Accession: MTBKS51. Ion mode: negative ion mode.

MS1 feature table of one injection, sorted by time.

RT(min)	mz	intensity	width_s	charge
17.18	1117.869	6.1e1	6	-
17.18	763.577	5.9e1	6	-
17.18	787.541	5.2e1	4	-
17.18	1157.850	5.0e1	6	-
17.18	1153.859	4.2e1	7	-
17.18	845.639	4.2e1	12	-
17.18	485.284	4.1e1	7	-
17.18	925.229	4.0e1	4	-
17.18	900.675	2.9e1	6	-
17.18	1164.888	2.9e1	5	-
17.18	987.805	2.8e1	6	-
17.18	672.531	2.5e1	4	-
17.18	1131.849	6.5e1	13	1
17.18	999.805	6.0e1	7	-
17.18	983.801	4.7e1	10	-
17.18	930.691	4.3e1	16	1
17.18	789.573	3.6e1	8	-
17.18	1210.877	2.6e1	3	-
17.18	1008.800	2.0e1	4	-
17.18	843.614	1.8e1	4	-
17.19	1225.912	5.8e1	5	-
17.19	1009.772	4.3e1	3	-
17.19	1352.008	4.2e1	6	-
17.19	1156.829	3.6e1	6	-
17.19	1235.844	2.6e1	3	-
17.19	222.846	1.5e1	5	-
17.20	1104.856	5.9e1	4	-
17.20	1226.884	3.7e1	4	-
17.20	725.548	3.5e1	6	-
17.20	1014.783	3.2e1	7	-
17.20	946.714	1.9e1	4	-
17.20	1020.761	1.6e1	4	-
17.21	806.633	6.7e1	21	-
17.21	438.350	3.9e1	5	-
17.21	904.697	3.3e1	4	-
17.21	871.658	3.2e1	7	-
17.21	1255.928	3.1e1	6	-
17.21	874.664	3.1e1	2	-
17.21	1072.796	2.0e1	5	-
17.22	1339.014	4.0e1	16	-
